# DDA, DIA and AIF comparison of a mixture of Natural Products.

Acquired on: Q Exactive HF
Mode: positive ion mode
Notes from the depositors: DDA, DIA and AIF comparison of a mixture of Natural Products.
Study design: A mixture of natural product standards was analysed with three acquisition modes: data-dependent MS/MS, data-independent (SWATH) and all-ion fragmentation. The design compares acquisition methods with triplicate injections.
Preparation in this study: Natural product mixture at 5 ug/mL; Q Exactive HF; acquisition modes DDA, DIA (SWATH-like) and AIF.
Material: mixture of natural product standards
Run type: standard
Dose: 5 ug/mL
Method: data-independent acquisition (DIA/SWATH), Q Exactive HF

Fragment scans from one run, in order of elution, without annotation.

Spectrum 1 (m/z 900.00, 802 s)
57.071 ... 2
62.982 ... 2
64.978 ... 4
74.097 ... 11
90.977 ... 57
95.086 ... 1
129.988 ... 9
135.003 ... 3
158.964 ... 52
159.967 ... 1
159.998 ... 3
197.975 ... 3
216.923 ... 1
226.952 ... 100
227.955 ... 3
228.957 ... 1
265.962 ... 11
270.978 ... 2
294.939 ... 5
362.926 ... 17
401.938 ... 2
430.914 ... 8

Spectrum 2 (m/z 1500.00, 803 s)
62.982 ... 1
64.978 ... 3
90.977 ... 43
129.988 ... 5
135.003 ... 3
158.964 ... 43
159.998 ... 3
197.975 ... 1
200.952 ... 1
216.923 ... 2
226.952 ... 100
227.955 ... 4
228.957 ... 1
265.963 ... 7
270.978 ... 2
294.939 ... 5
362.926 ... 18
401.937 ... 2
430.914 ... 16
469.925 ... 1
498.901 ... 4
566.887 ... 2

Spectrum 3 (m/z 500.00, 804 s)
57.071 ... 2
62.982 ... 6
64.978 ... 7
74.097 ... 22
89.060 ... 3
90.977 ... 100
129.988 ... 18
135.003 ... 5
158.964 ... 57
159.998 ... 3
197.975 ... 3
198.965 ... 4
226.952 ... 40
227.955 ... 2
242.955 ... 2
265.963 ... 4
311.090 ... 3
355.080 ... 3
457.351 ... 3
467.205 ... 5
473.346 ... 3
487.362 ... 5

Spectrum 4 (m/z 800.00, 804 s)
57.071 ... 2
64.978 ... 3
74.097 ... 13
90.977 ... 52
95.086 ... 5
107.086 ... 3
123.081 ... 4
129.988 ... 5
135.003 ... 2
151.075 ... 6
158.964 ... 50
159.998 ... 3
163.112 ... 2
179.107 ... 2
226.952 ... 100
227.955 ... 4
265.962 ... 5
273.064 ... 2
294.939 ... 5
362.926 ... 15
430.914 ... 5
467.205 ... 4

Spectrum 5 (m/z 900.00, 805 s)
57.071 ... 2
62.982 ... 2
64.978 ... 4
74.097 ... 12
90.977 ... 57
129.988 ... 9
135.003 ... 4
158.964 ... 51
159.998 ... 3
197.975 ... 2
198.965 ... 2
226.952 ... 100
227.955 ... 4
265.962 ... 10
270.978 ... 2
294.939 ... 5
355.079 ... 2
362.926 ... 16
399.179 ... 2
430.914 ... 8
467.206 ... 12
468.209 ... 2

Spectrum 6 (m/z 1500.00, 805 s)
62.982 ... 2
64.978 ... 3
90.977 ... 46
129.988 ... 5
135.003 ... 3
158.964 ... 44
159.998 ... 4
226.952 ... 100
227.955 ... 4
265.962 ... 8
270.978 ... 2
294.939 ... 4
355.080 ... 4
362.926 ... 18
399.179 ... 3
401.938 ... 2
430.914 ... 14
467.205 ... 21
468.209 ... 5
498.901 ... 4
566.889 ... 2
603.180 ... 2

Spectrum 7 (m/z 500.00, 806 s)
62.982 ... 27
64.978 ... 7
74.097 ... 29
90.977 ... 100
129.988 ... 18
135.003 ... 5
158.964 ... 52
197.975 ... 3
198.965 ... 52
202.962 ... 5
220.973 ... 5
226.952 ... 35
242.955 ... 22
265.962 ... 4
311.090 ... 23
355.080 ... 38
356.083 ... 5
399.178 ... 5
467.205 ... 58
468.208 ... 13
469.204 ... 4
487.361 ... 4

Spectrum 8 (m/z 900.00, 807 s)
62.982 ... 4
64.978 ... 4
74.097 ... 13
90.977 ... 65
129.988 ... 8
135.003 ... 4
158.964 ... 55
159.998 ... 3
198.965 ... 13
226.951 ... 100
227.955 ... 4
242.954 ... 7
265.962 ... 10
294.939 ... 5
311.090 ... 9
355.080 ... 17
362.926 ... 17
399.179 ... 5
430.913 ... 9
467.205 ... 83
468.208 ... 19
469.206 ... 6

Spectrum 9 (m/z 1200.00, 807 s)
62.982 ... 3
74.097 ... 8
90.977 ... 51
129.988 ... 5
135.003 ... 3
158.964 ... 47
159.998 ... 4
198.965 ... 10
226.951 ... 100
227.955 ... 3
242.954 ... 5
265.962 ... 6
294.939 ... 5
311.090 ... 7
355.080 ... 14
362.926 ... 19
399.179 ... 4
430.914 ... 15
467.205 ... 72
468.208 ... 16
469.205 ... 6
603.180 ... 4

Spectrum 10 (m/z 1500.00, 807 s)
51.910 ... 4
62.982 ... 4
90.977 ... 42
129.988 ... 5
158.964 ... 37
159.998 ... 4
198.965 ... 12
226.951 ... 88
242.954 ... 6
265.962 ... 7
294.939 ... 4
311.090 ... 10
355.080 ... 19
362.926 ... 16
399.178 ... 4
430.914 ... 13
467.205 ... 100
468.208 ... 23
469.206 ... 8
498.900 ... 3
507.198 ... 5
603.180 ... 9

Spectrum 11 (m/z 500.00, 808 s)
51.910 ... 4
62.982 ... 45
64.978 ... 4
74.097 ... 30
90.977 ... 61
129.988 ... 10
158.964 ... 32
198.965 ... 99
199.968 ... 4
200.960 ... 4
202.962 ... 9
220.973 ... 10
226.952 ... 21
242.955 ... 40
311.090 ... 46
312.093 ... 5
355.080 ... 68
356.083 ... 10
357.079 ... 4
467.205 ... 100
468.208 ... 23
469.205 ... 8

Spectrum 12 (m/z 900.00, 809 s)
51.910 ... 4
62.982 ... 5
64.978 ... 3
74.097 ... 8
90.977 ... 32
129.988 ... 4
158.964 ... 30
159.998 ... 2
198.965 ... 19
226.952 ... 56
242.954 ... 10
265.963 ... 6
294.939 ... 3
311.090 ... 13
355.080 ... 20
356.084 ... 3
362.926 ... 9
430.914 ... 4
467.205 ... 100
468.209 ... 22
469.206 ... 8
603.178 ... 3
